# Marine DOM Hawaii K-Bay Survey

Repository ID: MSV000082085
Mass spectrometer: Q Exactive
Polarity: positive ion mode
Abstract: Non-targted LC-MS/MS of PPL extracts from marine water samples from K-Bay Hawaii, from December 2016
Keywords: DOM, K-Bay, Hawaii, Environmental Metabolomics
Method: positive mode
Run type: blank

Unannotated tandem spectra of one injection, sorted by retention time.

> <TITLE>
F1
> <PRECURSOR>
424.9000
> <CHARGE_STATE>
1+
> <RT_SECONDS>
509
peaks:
90.9767 = 1000
211.8598 = 36
220.9348 = 871
241.2368 = 43
288.9214 = 458
289.9253 = 34
326.9097 = 35
410.8553 = 35
421.3096 = 32
//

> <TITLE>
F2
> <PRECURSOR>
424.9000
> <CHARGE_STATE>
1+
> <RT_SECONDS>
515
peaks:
90.9766 = 1000
144.0307 = 37
153.0202 = 30
185.0743 = 32
220.9345 = 893
288.9206 = 410
324.1425 = 40
//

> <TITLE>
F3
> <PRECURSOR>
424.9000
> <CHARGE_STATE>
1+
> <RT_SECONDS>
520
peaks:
90.9766 = 1000
104.0369 = 27
138.0128 = 25
199.2548 = 27
220.9346 = 748
288.9217 = 492
330.1587 = 33
//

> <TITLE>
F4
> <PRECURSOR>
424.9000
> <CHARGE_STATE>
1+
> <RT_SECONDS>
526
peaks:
81.0918 = 27
84.0226 = 31
90.9767 = 1000
220.9350 = 771
288.9215 = 495
//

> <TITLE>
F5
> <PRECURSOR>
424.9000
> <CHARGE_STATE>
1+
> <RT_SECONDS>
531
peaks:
90.9767 = 1000
127.8556 = 31
135.0531 = 24
139.9474 = 28
168.0175 = 28
210.8954 = 33
220.9348 = 743
221.9391 = 34
240.9972 = 31
288.9212 = 396
//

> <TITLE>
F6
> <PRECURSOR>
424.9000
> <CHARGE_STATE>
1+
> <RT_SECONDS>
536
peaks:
90.9767 = 1000
220.9349 = 854
288.9221 = 431
366.3701 = 35
367.2108 = 34
384.0675 = 36
//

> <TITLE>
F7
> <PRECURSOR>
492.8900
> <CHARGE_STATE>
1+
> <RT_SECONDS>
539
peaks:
90.9767 = 740
158.9637 = 70
220.9349 = 826
288.9216 = 1000
475.7593 = 64
//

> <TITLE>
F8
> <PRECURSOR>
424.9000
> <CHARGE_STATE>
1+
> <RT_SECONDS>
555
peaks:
90.9767 = 1000
102.0074 = 28
125.9613 = 35
127.1346 = 39
190.9327 = 34
220.9348 = 628
288.9199 = 329
289.9210 = 37
295.0194 = 40
//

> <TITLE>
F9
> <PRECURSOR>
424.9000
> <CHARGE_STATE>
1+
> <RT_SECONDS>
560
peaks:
90.9767 = 1000
155.1105 = 52
161.8148 = 41
220.9345 = 799
288.9209 = 348
//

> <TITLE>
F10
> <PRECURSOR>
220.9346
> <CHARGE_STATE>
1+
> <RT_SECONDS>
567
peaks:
90.9767 = 1000
91.0542 = 120
105.0069 = 30
111.0545 = 27
119.0491 = 432
135.0441 = 135
163.0389 = 320
163.0759 = 201
174.9851 = 51
175.1130 = 28
178.1228 = 494
188.1201 = 27
//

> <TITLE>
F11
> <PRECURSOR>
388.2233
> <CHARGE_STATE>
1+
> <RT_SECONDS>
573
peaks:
132.0444 = 1000
184.8887 = 464
212.1851 = 60
251.0813 = 394
252.0855 = 107
252.8753 = 97
285.9581 = 67
285.9906 = 57
297.1226 = 840
298.1259 = 296
363.2972 = 61
//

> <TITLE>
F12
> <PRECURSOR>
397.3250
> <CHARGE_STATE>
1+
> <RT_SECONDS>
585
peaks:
145.0427 = 39
225.1335 = 28
242.0884 = 39
334.1713 = 35
357.1473 = 38
379.3138 = 1000
379.3616 = 35
380.3168 = 513
397.3239 = 341
//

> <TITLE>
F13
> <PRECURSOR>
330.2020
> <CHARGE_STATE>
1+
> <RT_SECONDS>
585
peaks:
83.0606 = 76
90.9765 = 103
98.9841 = 183
124.0870 = 627
129.0542 = 39
148.0875 = 82
165.1137 = 570
166.0977 = 188
171.0139 = 208
207.1241 = 1000
208.1270 = 100
220.9354 = 103
284.2941 = 53
312.2907 = 67
//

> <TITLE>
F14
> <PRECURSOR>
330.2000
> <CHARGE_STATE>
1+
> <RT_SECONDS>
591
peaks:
83.0606 = 78
90.9765 = 94
95.0855 = 45
98.9841 = 173
124.0870 = 854
125.0918 = 45
148.0869 = 95
153.0034 = 52
153.0525 = 46
155.0184 = 56
165.1136 = 694
166.0983 = 162
166.1160 = 58
171.0140 = 370
207.1242 = 1000
208.1277 = 195
220.9341 = 45
230.1398 = 51
239.1134 = 68
//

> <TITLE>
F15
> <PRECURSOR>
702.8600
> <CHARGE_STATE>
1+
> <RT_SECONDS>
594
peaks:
76.9314 = 22
90.9766 = 372
158.9641 = 487
176.1266 = 25
226.9516 = 1000
362.9255 = 211
385.1487 = 27
430.9130 = 43
495.1408 = 26
519.1102 = 35
//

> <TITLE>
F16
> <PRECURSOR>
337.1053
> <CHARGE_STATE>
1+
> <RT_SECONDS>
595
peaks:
89.0599 = 19
149.0710 = 16
184.8893 = 56
215.0784 = 14
283.0299 = 19
296.1201 = 15
296.1505 = 77
299.0608 = 151
337.1049 = 1000
//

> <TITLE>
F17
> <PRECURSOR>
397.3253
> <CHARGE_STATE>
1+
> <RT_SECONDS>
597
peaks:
145.0428 = 41
329.9019 = 24
357.1474 = 191
379.2676 = 36
379.3142 = 1000
380.3171 = 480
397.3235 = 263
//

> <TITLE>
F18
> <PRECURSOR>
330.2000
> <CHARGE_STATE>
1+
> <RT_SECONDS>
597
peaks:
83.0056 = 34
83.0605 = 54
90.9763 = 50
91.9263 = 45
98.9841 = 57
116.9536 = 38
124.0869 = 691
126.8791 = 38
126.9553 = 33
148.0870 = 135
153.0036 = 40
153.0519 = 50
165.1138 = 639
166.0973 = 203
171.0140 = 318
178.1929 = 38
189.1123 = 43
207.1242 = 1000
208.1090 = 40
208.1275 = 199
239.1129 = 83
268.9778 = 160
295.2262 = 155
//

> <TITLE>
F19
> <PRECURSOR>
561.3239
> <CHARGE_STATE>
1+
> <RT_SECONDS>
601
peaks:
90.9770 = 45
128.0770 = 28
267.9583 = 27
288.9211 = 57
357.1477 = 62
457.2734 = 104
515.3160 = 209
516.3202 = 37
561.3230 = 1000
//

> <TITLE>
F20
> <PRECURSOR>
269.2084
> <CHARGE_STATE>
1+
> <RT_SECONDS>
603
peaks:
81.0698 = 24
90.9768 = 12
95.0852 = 14
109.1010 = 19
121.1009 = 17
129.8423 = 12
133.1013 = 24
184.8887 = 31
216.2599 = 13
251.1984 = 23
269.2084 = 1000
//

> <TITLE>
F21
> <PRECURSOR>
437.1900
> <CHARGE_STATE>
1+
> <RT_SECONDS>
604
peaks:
90.9767 = 82
253.2557 = 40
296.7412 = 50
301.1811 = 35
303.1187 = 38
321.1110 = 43
437.1930 = 1000
//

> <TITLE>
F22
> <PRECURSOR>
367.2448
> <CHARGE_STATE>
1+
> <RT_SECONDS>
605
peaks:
90.9763 = 18
95.9205 = 14
151.8629 = 14
344.9788 = 148
367.2453 = 1000
//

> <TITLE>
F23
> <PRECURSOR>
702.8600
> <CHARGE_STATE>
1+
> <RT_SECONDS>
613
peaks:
87.0444 = 26
89.0595 = 24
90.9768 = 376
158.9640 = 507
226.9516 = 1000
226.9734 = 38
227.9561 = 36
294.9377 = 35
327.9874 = 22
362.9285 = 190
430.9112 = 66
//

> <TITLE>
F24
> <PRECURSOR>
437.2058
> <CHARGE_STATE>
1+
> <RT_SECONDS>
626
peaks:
80.9479 = 752
89.0597 = 817
90.9768 = 589
107.9670 = 1000
117.0918 = 438
133.0864 = 562
151.1840 = 369
184.8881 = 451
216.9228 = 538
415.8576 = 482
//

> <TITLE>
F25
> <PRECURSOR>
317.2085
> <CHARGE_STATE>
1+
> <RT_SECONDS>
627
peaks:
80.9479 = 47
91.9241 = 56
91.9293 = 46
115.0381 = 50
256.2625 = 97
262.1429 = 78
317.2086 = 1000
//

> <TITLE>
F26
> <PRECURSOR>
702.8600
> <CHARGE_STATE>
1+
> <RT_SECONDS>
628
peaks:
90.9766 = 401
158.9640 = 445
226.9516 = 1000
227.9549 = 38
294.9384 = 52
362.9266 = 141
430.9173 = 29
//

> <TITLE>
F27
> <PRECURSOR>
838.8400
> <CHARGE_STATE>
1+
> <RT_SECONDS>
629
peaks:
90.9767 = 316
158.9640 = 441
226.9515 = 1000
227.9556 = 79
294.9394 = 63
362.9260 = 277
430.9136 = 190
//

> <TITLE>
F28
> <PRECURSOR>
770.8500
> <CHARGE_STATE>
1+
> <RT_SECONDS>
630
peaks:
90.9766 = 329
158.9642 = 492
195.0014 = 21
226.9515 = 1000
227.9550 = 61
294.9374 = 52
362.9263 = 238
430.9138 = 80
//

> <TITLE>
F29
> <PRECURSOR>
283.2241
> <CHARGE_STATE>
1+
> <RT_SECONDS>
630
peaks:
85.1012 = 73
184.8891 = 23
242.2841 = 1000
243.1351 = 37
243.2874 = 248
283.2239 = 168
//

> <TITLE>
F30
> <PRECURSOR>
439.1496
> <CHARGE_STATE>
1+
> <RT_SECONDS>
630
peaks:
87.0442 = 451
90.9766 = 99
128.9539 = 22
158.9642 = 26
357.1458 = 83
371.1627 = 1000
372.1654 = 258
//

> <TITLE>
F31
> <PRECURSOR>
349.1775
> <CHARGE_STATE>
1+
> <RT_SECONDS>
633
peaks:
81.0704 = 42
83.0169 = 40
89.0598 = 147
90.9767 = 90
128.9532 = 61
133.0858 = 42
349.1791 = 1000
//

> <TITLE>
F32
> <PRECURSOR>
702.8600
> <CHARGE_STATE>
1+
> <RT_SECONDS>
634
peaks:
90.9766 = 400
158.9641 = 522
226.9515 = 1000
227.9550 = 40
294.9388 = 61
362.9272 = 199
430.9138 = 40
//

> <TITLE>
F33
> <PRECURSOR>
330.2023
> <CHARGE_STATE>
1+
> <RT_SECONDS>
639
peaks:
83.0605 = 117
124.0869 = 825
125.0710 = 26
125.0902 = 55
148.0867 = 142
153.0037 = 73
155.0191 = 60
165.1136 = 770
166.0977 = 258
166.1167 = 77
171.0141 = 412
172.0135 = 25
207.1241 = 1000
208.1274 = 169
230.1397 = 33
239.1131 = 146
268.9785 = 97
307.2113 = 65
308.2131 = 24
//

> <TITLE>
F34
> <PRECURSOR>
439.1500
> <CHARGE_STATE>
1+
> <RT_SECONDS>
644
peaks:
87.0441 = 340
89.0598 = 43
90.9768 = 46
357.1474 = 167
358.1507 = 24
371.1629 = 1000
372.1666 = 253
//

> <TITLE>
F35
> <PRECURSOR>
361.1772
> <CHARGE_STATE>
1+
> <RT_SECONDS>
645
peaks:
77.0060 = 14
90.9767 = 544
103.0212 = 55
105.0007 = 130
123.0112 = 15
149.0235 = 18
158.9642 = 280
184.8892 = 262
185.8909 = 12
199.0728 = 72
226.9508 = 84
252.8770 = 72
287.7609 = 13
320.2259 = 18
361.1780 = 1000
//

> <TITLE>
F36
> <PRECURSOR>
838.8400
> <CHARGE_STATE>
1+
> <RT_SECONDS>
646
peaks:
87.0440 = 66
90.9767 = 320
158.9642 = 481
226.9516 = 1000
294.9385 = 60
362.9268 = 303
430.9134 = 233
//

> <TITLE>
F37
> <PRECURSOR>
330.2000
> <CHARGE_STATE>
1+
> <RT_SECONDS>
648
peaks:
83.0605 = 105
124.0870 = 720
125.0708 = 31
125.0900 = 34
148.0869 = 140
155.0192 = 57
165.1135 = 611
166.0976 = 245
166.1168 = 83
171.0137 = 180
172.0135 = 21
207.1241 = 1000
208.1275 = 161
230.1401 = 31
239.1134 = 74
268.9781 = 23
//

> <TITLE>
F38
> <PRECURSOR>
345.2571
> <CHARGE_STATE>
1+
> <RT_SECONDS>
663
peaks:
77.0208 = 24
90.9766 = 96
91.9272 = 32
95.0854 = 23
100.0756 = 147
107.9666 = 80
156.1383 = 1000
157.1416 = 105
172.1162 = 23
211.2057 = 22
305.2437 = 21
//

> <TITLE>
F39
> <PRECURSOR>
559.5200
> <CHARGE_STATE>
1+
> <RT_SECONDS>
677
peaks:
89.0600 = 7
90.9767 = 28
129.9871 = 12
135.0026 = 7
158.9637 = 11
190.8037 = 7
191.2476 = 8
199.7846 = 8
218.9201 = 8
299.0168 = 8
357.1490 = 13
559.5165 = 1000
//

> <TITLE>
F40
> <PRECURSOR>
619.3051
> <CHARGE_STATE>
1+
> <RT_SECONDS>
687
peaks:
80.9480 = 24
90.9765 = 27
105.0333 = 50
107.9668 = 19
152.0706 = 12
163.0758 = 143
164.0795 = 17
239.0878 = 14
277.2621 = 13
362.3445 = 14
481.0981 = 12
499.3601 = 146
500.3603 = 48
519.1160 = 11
539.3471 = 20
553.6302 = 12
619.3071 = 1000
//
